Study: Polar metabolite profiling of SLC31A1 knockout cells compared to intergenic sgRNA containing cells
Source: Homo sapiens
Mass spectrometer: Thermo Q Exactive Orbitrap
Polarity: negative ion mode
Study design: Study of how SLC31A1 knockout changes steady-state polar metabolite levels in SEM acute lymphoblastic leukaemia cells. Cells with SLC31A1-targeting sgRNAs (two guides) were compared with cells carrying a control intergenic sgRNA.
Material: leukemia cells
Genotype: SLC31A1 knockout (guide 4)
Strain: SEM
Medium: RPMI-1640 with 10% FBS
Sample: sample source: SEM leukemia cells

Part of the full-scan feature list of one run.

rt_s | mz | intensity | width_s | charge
561 | 218.067 | 6.6e5 | 20 | -
561 | 391.069 | 5.6e5 | 14 | -
561 | 121.029 | 4.8e5 | 131 | -
561 | 111.020 | 4.1e5 | 9 | -
561 | 435.059 | 3.7e5 | 14 | -
561 | 384.057 | 2.5e5 | 14 | -
561 | 361.069 | 2.4e5 | 8 | -
561 | 301.020 | 2.3e5 | 22 | -
561 | 125.007 | 2.0e5 | 20 | -
561 | 396.028 | 1.9e5 | 7 | -
561 | 129.056 | 1.8e5 | 29 | -
562 | 184.025 | 1.0e6 | 48 | 1
562 | 306.052 | 8.1e5 | 26 | -
562 | 418.068 | 7.0e5 | 13 | -
562 | 465.069 | 6.8e5 | 18 | 1
562 | 397.025 | 5.8e5 | 13 | -
562 | 113.036 | 5.5e5 | 17 | -
562 | 236.078 | 4.6e5 | 41 | -
562 | 595.096 | 3.5e5 | 12 | -
562 | 236.020 | 3.3e5 | 16 | -
562 | 420.083 | 1.6e5 | 9 | -
563 | 76.970 | 1.4e6 | 137 | -
563 | 458.040 | 9.7e5 | 43 | 1
563 | 309.082 | 9.5e5 | 21 | 1
563 | 141.019 | 9.1e5 | 15 | -
563 | 123.009 | 7.0e5 | 26 | -
563 | 436.078 | 4.7e5 | 18 | -
563 | 325.058 | 4.2e5 | 21 | -
563 | 241.035 | 3.4e5 | 47 | -
563 | 319.031 | 2.9e5 | 17 | -
563 | 342.063 | 2.4e5 | 18 | -
563 | 475.002 | 2.2e5 | 15 | -
563 | 433.062 | 1.6e5 | 21 | -
564 | 157.014 | 8.5e5 | 16 | -
564 | 421.079 | 4.7e5 | 37 | -
564 | 361.059 | 3.8e5 | 12 | -
564 | 305.033 | 3.0e5 | 56 | -
564 | 111.045 | 2.2e5 | 10 | -
564 | 208.025 | 2.1e5 | 31 | -
564 | 408.084 | 2.0e5 | 28 | -
564 | 252.015 | 2.0e5 | 14 | -
565 | 197.977 | 5.0e5 | 29 | -
565 | 409.080 | 4.9e5 | 24 | -
565 | 456.087 | 4.9e5 | 13 | -
565 | 315.072 | 1.7e5 | 23 | -
565 | 346.992 | 1.7e5 | 22 | -
565 | 390.073 | 1.6e5 | 12 | -
566 | 71.014 | 5.4e5 | 33 | -
566 | 271.004 | 4.8e5 | 10 | -
566 | 407.064 | 3.7e5 | 25 | -
566 | 140.035 | 2.7e5 | 60 | -
566 | 83.014 | 2.3e5 | 33 | -
566 | 154.947 | 2.2e5 | 29 | -
566 | 288.917 | 1.9e5 | 22 | -
568 | 203.020 | 2.3e6 | 10 | 1
568 | 131.046 | 2.1e6 | 9 | -
568 | 266.088 | 7.8e5 | 46 | -
568 | 379.069 | 4.7e5 | 33 | -
568 | 136.040 | 3.2e5 | 24 | -
568 | 125.007 | 2.3e5 | 18 | -
568 | 330.083 | 1.9e5 | 50 | -
568 | 197.910 | 1.8e5 | 8 | -
568 | 167.989 | 1.7e5 | 21 | -
568 | 323.042 | 1.7e5 | 32 | -
569 | 95.980 | 6.4e5 | 126 | -
569 | 166.051 | 4.8e5 | 13 | -
569 | 172.958 | 4.1e5 | 40 | -
569 | 178.036 | 2.2e5 | 14 | -
569 | 158.046 | 2.0e5 | 15 | -
569 | 345.083 | 2.0e5 | 13 | -
569 | 355.031 | 1.9e5 | 15 | -
569 | 260.077 | 1.7e5 | 32 | -
569 | 194.046 | 1.6e5 | 9 | -
570 | 96.977 | 4.7e5 | 98 | -
570 | 209.009 | 2.2e5 | 40 | -
570 | 682.132 | 1.7e5 | 12 | -
571 | 152.035 | 1.2e6 | 13 | -
571 | 182.046 | 6.4e5 | 20 | -
571 | 257.030 | 6.0e5 | 47 | -
571 | 295.048 | 2.7e5 | 38 | -
571 | 354.047 | 2.5e5 | 21 | -
571 | 313.056 | 2.5e5 | 56 | -
571 | 203.056 | 2.0e5 | 17 | -
571 | 197.973 | 1.9e5 | 14 | -
571 | 427.036 | 1.7e5 | 15 | -
572 | 161.046 | 1.2e6 | 9 | -
572 | 133.014 | 1.2e6 | 38 | -
572 | 205.035 | 8.9e5 | 26 | -
572 | 263.088 | 4.0e5 | 33 | -
572 | 286.919 | 3.8e5 | 32 | -
572 | 186.004 | 3.5e5 | 13 | -
572 | 294.083 | 2.8e5 | 29 | -
572 | 283.046 | 2.5e5 | 55 | -
572 | 170.046 | 2.1e5 | 58 | -
572 | 97.029 | 1.7e5 | 17 | -
573 | 261.073 | 1.9e6 | 12 | 1
573 | 139.004 | 5.6e5 | 21 | -
573 | 135.025 | 2.9e5 | 29 | -
575 | 387.057 | 4.6e5 | 28 | -
575 | 235.037 | 4.1e5 | 10 | -
575 | 288.072 | 3.3e5 | 40 | -
575 | 198.060 | 2.3e5 | 24 | -
575 | 107.999 | 1.9e5 | 63 | -
575 | 276.042 | 1.8e5 | 27 | -
576 | 180.030 | 3.7e5 | 28 | -
576 | 396.971 | 3.1e5 | 13 | -
576 | 296.099 | 2.4e5 | 28 | -
577 | 244.046 | 2.3e6 | 23 | 1
577 | 458.902 | 8.0e5 | 39 | 1
577 | 225.040 | 2.1e5 | 41 | -
577 | 223.025 | 2.0e5 | 48 | -
578 | 342.064 | 4.2e5 | 16 | -
578 | 132.030 | 2.9e5 | 9 | -
578 | 154.003 | 1.9e5 | 9 | -
579 | 249.061 | 6.3e5 | 40 | -
579 | 348.057 | 4.2e5 | 14 | -
579 | 169.051 | 1.7e5 | 27 | -
580 | 248.049 | 9.4e5 | 14 | 1
580 | 372.075 | 4.1e5 | 17 | -
580 | 231.062 | 3.6e5 | 15 | -
580 | 210.041 | 3.1e5 | 36 | -
580 | 242.031 | 2.4e5 | 28 | -
580 | 224.020 | 2.2e5 | 29 | -
580 | 420.096 | 2.1e5 | 13 | -
580 | 255.051 | 1.8e5 | 55 | -
581 | 216.099 | 2.7e5 | 9 | -
581 | 343.068 | 2.4e5 | 37 | -
581 | 325.020 | 2.2e5 | 14 | -
581 | 185.987 | 1.9e5 | 31 | -
581 | 563.986 | 1.7e5 | 15 | -
581 | 331.031 | 1.7e5 | 13 | -
583 | 273.061 | 8.6e5 | 13 | -
583 | 393.104 | 5.5e5 | 15 | -
583 | 190.072 | 3.4e5 | 12 | -
583 | 154.051 | 2.6e5 | 32 | -
583 | 421.099 | 2.5e5 | 43 | -
583 | 197.913 | 2.4e5 | 52 | -
583 | 194.039 | 1.6e5 | 16 | -
584 | 288.084 | 1.0e6 | 10 | -
584 | 153.019 | 9.8e5 | 33 | -
584 | 299.041 | 8.6e5 | 28 | -
584 | 197.996 | 6.3e5 | 130 | -
584 | 111.009 | 6.2e5 | 23 | -
584 | 291.072 | 5.5e5 | 22 | -
584 | 137.024 | 4.4e5 | 51 | -
584 | 356.063 | 4.1e5 | 20 | -
584 | 373.042 | 3.8e5 | 13 | -
584 | 154.003 | 2.0e5 | 13 | -
584 | 151.004 | 1.9e5 | 30 | -
585 | 449.074 | 1.7e6 | 13 | 1
585 | 271.046 | 9.2e5 | 15 | -
585 | 309.046 | 8.6e5 | 31 | -
585 | 448.078 | 4.3e5 | 13 | -
585 | 348.075 | 3.2e5 | 13 | -
585 | 344.063 | 2.8e5 | 35 | -
585 | 222.004 | 2.4e5 | 15 | -
585 | 200.028 | 2.1e5 | 48 | -
585 | 197.999 | 2.1e5 | 51 | -
585 | 312.073 | 1.7e5 | 20 | -
586 | 351.093 | 2.2e6 | 14 | 1
586 | 240.051 | 5.6e5 | 13 | -
586 | 269.030 | 4.0e5 | 43 | -
586 | 282.062 | 3.7e5 | 10 | -
586 | 408.115 | 3.0e5 | 21 | -
586 | 178.015 | 2.4e5 | 18 | -
586 | 373.078 | 2.2e5 | 32 | -
586 | 420.115 | 2.1e5 | 24 | -
586 | 215.056 | 2.0e5 | 44 | -
586 | 296.041 | 1.9e5 | 16 | -
586 | 285.062 | 1.8e5 | 35 | -
586 | 213.004 | 1.8e5 | 18 | -
586 | 280.056 | 1.7e5 | 13 | -
587 | 326.052 | 1.5e6 | 11 | 1
587 | 317.052 | 1.2e6 | 21 | -
587 | 405.068 | 4.5e5 | 18 | -
587 | 146.039 | 3.7e5 | 7 | -
587 | 298.057 | 3.2e5 | 24 | -
587 | 371.062 | 2.6e5 | 40 | -
587 | 260.041 | 2.0e5 | 35 | -
587 | 451.090 | 1.8e5 | 32 | -
587 | 467.104 | 1.7e5 | 13 | -
588 | 304.068 | 2.3e6 | 18 | 1
588 | 214.049 | 1.5e6 | 9 | -
588 | 381.104 | 1.2e6 | 15 | 1
588 | 384.057 | 1.0e6 | 11 | 1
588 | 211.025 | 6.7e5 | 22 | -
588 | 367.088 | 6.0e5 | 23 | -
588 | 339.058 | 4.4e5 | 24 | -
588 | 216.051 | 3.9e5 | 33 | -
588 | 234.026 | 3.9e5 | 15 | -
588 | 254.067 | 3.4e5 | 13 | -
588 | 444.078 | 3.2e5 | 11 | -
588 | 108.042 | 3.1e5 | 9 | -
588 | 381.068 | 3.0e5 | 22 | -
588 | 258.062 | 3.0e5 | 76 | -
588 | 328.068 | 3.0e5 | 36 | -
588 | 377.053 | 2.7e5 | 10 | -
588 | 202.012 | 2.5e5 | 15 | -
588 | 479.085 | 2.4e5 | 17 | -
588 | 196.062 | 2.1e5 | 10 | -
